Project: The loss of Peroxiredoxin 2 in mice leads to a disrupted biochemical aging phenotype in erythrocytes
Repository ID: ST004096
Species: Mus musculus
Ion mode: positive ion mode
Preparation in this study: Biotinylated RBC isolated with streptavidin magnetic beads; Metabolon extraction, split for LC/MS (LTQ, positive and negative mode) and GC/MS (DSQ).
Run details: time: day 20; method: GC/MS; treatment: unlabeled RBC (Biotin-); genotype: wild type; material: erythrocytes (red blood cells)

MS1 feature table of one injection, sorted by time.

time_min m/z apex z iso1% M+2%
4.09 189.1 1.8e5 - - -
4.09 70.0 1.8e5 - - -
4.09 105.1 1.5e5 - - -
4.09 119.1 1.5e5 - - -
4.09 115.2 1.5e5 - - -
4.09 260.5 1.4e5 - - -
4.09 157.3 1.3e5 - - -
4.09 102.1 1.3e5 - - -
4.09 206.4 1.2e5 - - -
4.09 177.1 1.2e5 - - -
4.09 220.2 1.2e5 - - -
4.09 118.0 1.1e5 - - -
4.09 61.1 1.1e5 - - -
4.09 104.0 1.0e5 - - -
4.09 190.3 1.0e5 - - -
4.09 55.2 1.0e5 - - -
4.09 250.1 9.3e4 - - -
4.09 155.2 9.3e4 - - -
4.09 136.1 9.3e4 - - -
4.09 122.1 9.3e4 - - -
4.09 143.1 9.2e4 - - -
4.09 63.1 8.8e4 - - -
4.09 246.1 8.2e4 - - -
4.09 143.7 8.1e4 - - -
4.09 60.1 7.9e4 - - -
4.09 179.0 7.3e4 - - -
4.09 112.7 7.3e4 - - -
4.09 129.1 7.1e4 - - -
4.09 85.1 6.6e4 - - -
4.09 67.1 6.6e4 - - -
4.09 120.0 1.8e5 - - -
4.09 99.2 1.5e5 - - -
4.09 87.2 1.4e5 1 13 -
4.09 115.9 1.1e5 - - -
4.09 259.2 1.0e5 - - -
4.09 123.0 1.0e5 - - -
4.09 52.1 7.3e4 - - -
4.10 68.7 1.4e5 - - -
4.10 170.0 8.9e4 - - -
4.11 124.9 6.4e4 - - -
4.12 96.2 7.0e4 - - -
4.14 55.1 6.5e4 - - -
4.14 206.0 8.3e4 - - -
4.15 204.7 6.8e4 - - -
4.16 191.1 1.8e5 - - -
4.16 295.2 1.3e5 - - -
4.16 131.1 7.8e4 - - -
4.16 51.2 6.7e4 - - -
4.16 96.3 6.3e4 - - -
4.17 280.7 9.1e4 - - -
4.18 170.1 9.6e4 - - -
4.19 69.2 1.3e5 - - -
4.20 225.1 2.1e5 1 22 -
4.20 318.1 2.0e5 1 17 7
4.21 133.1 1.1e5 - - -
4.21 146.5 1.5e5 - - -
4.22 56.2 1.2e5 - - -
4.22 58.1 1.2e5 - - -
4.22 71.1 9.1e4 - - -
4.22 57.2 6.3e4 - - -
4.22 115.1 2.9e5 - - -
4.22 131.1 1.8e5 - - -
4.22 85.3 1.5e5 - - -
4.22 100.1 1.1e5 - - -
4.22 174.3 7.5e4 - - -
4.23 190.6 8.9e4 - - -
4.24 187.4 7.4e4 - - -
4.24 170.1 9.5e4 - - -
4.25 96.3 8.0e4 - - -
4.25 117.0 7.5e4 - - -
4.25 280.7 1.0e5 - - -
4.25 95.9 6.6e4 - - -
4.27 145.8 8.4e4 - - -
4.28 84.0 8.1e4 - - -
4.30 71.6 9.9e4 - - -
4.30 96.1 6.3e4 - - -
4.31 57.1 1.8e5 - - -
4.31 116.7 6.5e4 - - -
4.32 206.5 1.5e5 - - -
4.32 193.0 9.7e4 - - -
4.32 205.3 6.8e4 - - -
4.34 69.0 1.7e5 - - -
4.34 99.6 8.8e4 - - -
4.34 173.1 8.3e4 - - -
4.35 100.1 1.7e5 - - -
4.36 151.1 1.1e5 - - -
4.36 52.1 2.9e5 - - -
4.36 132.1 2.7e5 - - -
4.36 88.9 2.3e5 1 9 -
4.36 57.1 2.2e5 - - -
4.36 203.1 2.2e5 - - -
4.36 56.2 1.8e5 - - -
4.36 175.2 1.2e5 - - -
4.36 86.1 1.1e5 - - -
4.36 187.6 1.1e5 - - -
4.36 113.0 6.4e4 - - -
4.37 60.1 1.8e5 - - -
4.37 143.2 1.4e5 - - -
4.37 52.9 1.2e5 - - -
4.37 218.3 1.1e5 - - -
4.37 105.1 1.1e5 - - -
4.37 54.4 1.0e5 - - -
4.37 51.1 1.0e5 - - -
4.37 187.1 9.8e4 - - -
4.37 85.2 7.6e4 - - -
4.37 204.1 7.5e4 - - -
4.38 283.3 6.8e4 - - -
4.42 58.9 8.5e4 - - -
4.42 187.5 7.6e4 - - -
4.42 78.2 6.5e4 - - -
4.42 223.1 7.1e4 - - -
4.43 222.1 1.7e5 - - -
4.43 103.3 8.4e4 - - -
4.43 205.1 6.7e4 - - -
4.43 79.0 6.5e4 - - -
4.43 144.9 6.2e4 - - -
4.44 282.2 7.5e4 - - -
4.45 143.2 6.9e4 - - -
4.46 120.1 1.1e5 - - -
4.46 206.3 7.8e4 - - -
4.46 170.1 6.5e4 - - -
4.46 145.8 1.2e5 - - -
4.47 58.1 2.9e5 - - -
4.47 76.2 2.7e5 - - -
4.47 102.0 2.7e5 - - -
4.47 69.0 2.4e5 - - -
4.47 191.2 2.3e5 - - -
4.47 71.1 2.3e5 - - -
4.47 131.0 2.1e5 - - -
4.47 190.3 2.0e5 - - -
4.47 144.2 1.8e5 - - -
4.47 145.1 1.8e5 - - -
4.47 57.1 1.7e5 - - -
4.47 87.0 1.6e5 - - -
4.47 99.3 1.5e5 - - -
4.47 287.2 1.3e5 - - -
4.47 243.2 1.2e5 1 21 -
4.47 218.2 1.0e5 - - -
4.47 221.2 1.0e5 - - -
4.47 286.2 1.0e5 - - -
4.47 176.3 1.0e5 - - -
4.47 271.3 9.9e4 - - -
4.47 179.7 9.5e4 - - -
4.47 107.1 9.4e4 - - -
4.47 63.1 8.9e4 - - -
4.47 180.3 8.4e4 - - -
4.47 132.2 8.0e4 - - -
4.47 187.4 7.6e4 - - -
4.47 83.8 7.5e4 - - -
4.47 189.3 1.7e5 - - -
4.47 77.9 1.6e5 - - -
4.47 70.1 1.5e5 - - -
4.47 177.2 1.4e5 - - -
4.47 133.1 1.3e5 - - -
4.47 151.1 1.2e5 - - -
4.47 55.1 1.2e5 - - -
4.47 86.1 1.1e5 - - -
4.47 66.1 1.0e5 - - -
4.47 115.1 9.0e4 - - -
4.47 152.0 8.8e4 - - -
4.47 84.2 8.4e4 - - -
4.47 197.2 6.3e4 - - -
4.48 225.1 2.6e5 - - -
4.48 318.1 2.1e5 1 19 22
4.48 226.2 8.4e4 - - -
4.48 96.1 8.8e4 - - -
4.50 208.5 6.6e4 - - -
4.51 206.7 2.4e5 - - -
4.52 119.8 7.5e4 - - -
4.53 170.1 8.4e4 - - -
4.54 86.1 6.5e4 - - -
4.55 116.1 6.2e4 - - -
4.56 267.2 6.6e4 - - -
4.58 56.1 6.9e4 - - -
4.58 72.2 2.2e5 - - -
4.58 66.5 6.9e4 - - -
4.59 119.8 8.2e4 - - -
4.59 68.7 8.9e4 - - -
4.60 96.2 8.2e4 - - -
4.61 170.1 7.2e4 - - -
4.62 193.2 8.6e4 - - -
4.63 209.1 8.0e4 - - -
4.63 191.2 1.1e5 - - -
4.63 96.1 6.3e4 - - -
4.64 86.1 8.8e4 - - -
4.65 66.1 1.2e5 - - -
4.65 278.1 7.1e4 - - -
4.65 206.6 1.9e5 - - -
4.65 163.1 1.7e5 - - -
4.65 190.1 1.4e5 - - -
4.65 133.3 1.2e5 - - -
4.65 132.8 9.6e4 - - -
4.65 70.1 8.8e4 - - -
4.65 167.0 6.1e4 - - -
4.66 100.1 8.9e4 - - -
4.67 189.3 7.1e4 - - -
4.69 187.6 6.5e4 - - -
4.70 103.1 1.0e5 - - -
4.70 88.1 7.1e4 - - -
4.70 203.2 2.9e5 1 18 14
4.70 101.1 1.8e5 - - -
4.70 116.1 1.8e5 - - -
4.70 141.3 1.1e5 - - -
4.70 61.1 9.8e4 - - -
4.70 169.9 7.2e4 - - -
4.70 187.2 7.0e4 - - -
4.73 209.1 8.2e4 - - -
4.73 106.1 1.6e5 - - -
4.73 185.0 1.2e5 - - -
4.73 118.6 1.0e5 - - -
4.73 268.1 1.0e5 - - -
4.73 95.9 9.6e4 - - -
4.74 112.3 2.7e5 - - -
4.74 145.1 2.6e5 - - -
4.74 64.0 2.6e5 - - -
4.74 269.3 2.4e5 - - -
4.74 90.0 2.4e5 - - -
4.74 135.2 2.3e5 1 17 10
4.74 241.3 1.9e5 1 19 -
4.74 111.1 1.5e5 - - -
4.74 134.3 1.3e5 - - -
4.74 110.1 1.3e5 - - -
4.74 181.1 1.1e5 - - -
4.74 51.2 1.1e5 - - -
4.74 168.8 1.1e5 - - -
4.74 201.0 9.7e4 - - -
4.74 180.2 9.1e4 - - -
4.74 186.2 8.8e4 - - -
4.74 210.4 8.1e4 - - -
4.74 124.0 7.1e4 - - -
4.74 253.3 6.7e4 - - -
4.74 109.2 6.1e4 - - -
4.74 61.1 2.8e5 - - -
4.74 171.0 2.4e5 - - -
4.74 144.2 2.4e5 - - -
4.74 125.0 2.4e5 - - -
4.74 96.1 2.3e5 - - -
4.74 241.1 2.1e5 1 17 -
4.74 62.1 1.9e5 - - -
4.74 91.1 1.7e5 - - -
4.74 98.2 1.7e5 - - -
4.74 194.1 1.7e5 - - -
4.74 101.1 1.6e5 - - -
4.74 193.2 1.6e5 - - -
4.74 134.0 1.5e5 - - -
4.74 105.2 1.4e5 - - -
4.74 52.1 1.2e5 - - -
4.74 89.1 1.2e5 - - -
4.74 80.0 1.1e5 - - -
4.74 67.2 1.1e5 - - -
4.74 92.0 9.8e4 - - -
4.74 95.3 9.0e4 - - -
4.74 164.7 8.8e4 - - -
4.74 65.1 7.2e4 - - -
4.74 253.8 7.2e4 - - -
4.75 102.1 1.0e5 - - -
4.75 267.2 7.1e4 - - -
4.75 146.2 1.8e5 - - -
4.76 191.1 1.7e5 - - -
4.76 66.1 1.5e5 - - -
4.76 133.2 1.5e5 - - -
4.76 103.0 1.4e5 - - -
4.76 218.2 1.3e5 1 17 -
4.76 145.7 1.0e5 - - -
4.76 114.7 1.3e5 - - -
4.77 96.4 7.8e4 - - -
4.77 163.1 1.0e5 - - -
4.78 170.1 2.8e5 - - -
4.78 68.0 2.0e5 - - -
4.78 171.2 1.0e5 - - -
4.78 282.2 6.7e4 - - -
4.79 192.0 1.4e5 - - -
4.80 281.0 1.4e5 - - -
4.82 206.5 2.0e5 - - -
4.85 86.1 2.4e5 - - -
4.86 54.1 2.2e5 - - -
4.86 189.3 7.6e4 - - -
4.86 119.6 7.6e4 - - -
4.86 60.1 7.1e4 - - -
4.86 78.2 6.9e4 - - -
4.86 170.1 6.1e4 - - -
4.86 70.1 2.8e5 - - -
4.86 61.1 2.2e5 - - -
4.86 57.1 2.2e5 - - -
4.86 76.1 1.9e5 - - -
4.86 91.1 1.7e5 - - -
4.86 58.2 1.3e5 - - -
4.86 66.2 1.3e5 - - -
4.86 107.0 9.8e4 1 12 -
4.86 79.0 9.3e4 - - -
4.86 53.1 8.4e4 - - -
4.86 51.1 6.5e4 - - -
4.89 187.9 2.1e5 - - -
4.89 69.1 2.7e5 - - -
4.89 56.1 2.6e5 - - -
4.89 59.1 2.6e5 - - -
4.89 101.1 2.0e5 - - -
4.89 87.1 1.2e5 - - -
4.89 71.1 1.0e5 - - -
4.89 209.1 9.8e4 - - -
4.89 116.0 9.2e4 - - -
4.89 205.5 8.6e4 - - -
4.89 355.1 8.0e4 - - -
4.89 129.1 6.9e4 - - -
4.89 160.1 6.6e4 - - -
4.90 141.3 1.3e5 - - -
4.90 193.2 9.3e4 - - -
4.90 202.9 7.0e4 - - -
4.91 281.1 1.7e5 - - -
4.92 206.4 1.3e5 - - -
4.92 133.1 1.2e5 - - -
4.92 205.0 7.8e4 - - -
4.92 189.3 6.7e4 - - -
4.92 85.8 6.2e4 - - -
4.92 66.0 1.7e5 - - -
4.92 176.1 1.7e5 - - -
4.92 145.7 1.7e5 - - -
4.92 117.2 8.5e4 - - -
4.92 100.6 7.6e4 - - -
4.92 170.1 6.8e4 - - -
4.93 204.1 2.8e5 - - -
4.93 101.2 2.0e5 - - -
4.93 75.9 1.5e5 - - -
4.93 131.0 1.5e5 - - -
4.93 80.4 1.0e5 - - -
4.93 52.1 7.3e4 - - -
4.93 94.9 7.3e4 - - -
4.93 115.1 7.4e4 - - -
4.93 190.6 6.4e4 - - -
4.94 100.0 1.9e5 - - -
4.95 208.1 1.6e5 - - -
4.95 177.2 6.6e4 - - -
4.96 281.3 9.1e4 - - -
4.98 120.1 9.3e4 - - -
4.99 190.9 7.2e4 - - -
5.00 131.1 9.2e4 - - -
5.00 65.6 6.5e4 - - -
5.00 266.8 7.9e4 - - -
5.00 206.0 6.5e4 - - -
5.01 86.1 8.7e4 - - -
5.02 131.2 1.1e5 - - -
5.02 144.2 1.8e5 - - -
5.02 59.1 1.4e5 - - -
5.02 117.1 8.8e4 - - -
5.02 187.1 6.5e4 - - -
5.03 187.4 1.0e5 - - -
5.03 116.7 6.3e4 - - -
5.03 149.2 1.0e5 - - -
5.03 133.1 8.0e4 - - -
5.03 78.0 6.3e4 - - -
5.03 248.8 6.5e4 - - -
5.04 356.1 1.9e5 - - -
5.04 268.1 1.7e5 - - -
5.04 206.6 1.5e5 - - -
5.04 357.1 1.1e5 - - -
5.04 209.1 9.0e4 - - -
5.04 269.0 8.5e4 - - -
5.04 266.2 7.4e4 - - -
5.05 190.2 8.6e4 - - -
5.05 89.1 7.3e4 - - -
5.05 96.1 8.1e4 - - -
5.05 145.4 6.1e4 - - -
5.06 149.1 1.0e5 - - -
5.06 52.1 6.5e4 - - -
5.08 71.1 8.1e4 - - -
5.08 66.1 8.0e4 - - -
5.09 186.3 2.5e5 - - -
5.09 100.2 1.4e5 - - -
5.09 117.2 1.1e5 - - -
5.09 157.0 9.0e4 - - -
5.09 55.1 8.7e4 - - -
5.09 59.1 1.9e5 - - -
5.09 57.2 7.7e4 - - -
5.09 282.1 7.1e4 - - -
5.09 187.1 6.5e4 - - -
5.09 70.1 6.5e4 - - -
5.10 281.1 1.6e5 - - -
5.10 145.8 7.0e4 - - -
5.10 50.3 6.0e4 - - -
5.10 193.2 9.1e4 - - -
5.10 58.1 1.5e5 - - -
5.10 133.1 1.1e5 - - -
5.10 56.2 7.5e4 - - -
5.10 84.2 6.4e4 - - -
5.10 130.3 6.3e4 - - -
5.11 85.2 9.4e4 - - -
5.11 216.3 7.5e4 - - -
5.11 231.0 6.9e4 1 25 -
5.11 114.0 7.2e4 - - -
5.11 209.2 6.4e4 - - -
5.12 146.1 1.7e5 - - -
5.12 169.8 6.3e4 - - -
5.13 149.1 8.7e4 - - -
5.14 120.1 7.4e4 - - -
5.15 206.3 9.1e4 - - -
5.16 209.0 8.4e4 - - -
5.17 177.2 7.5e4 1 22 8
5.17 96.0 7.4e4 - - -
5.18 148.1 1.3e5 - - -
5.19 100.1 6.8e4 - - -
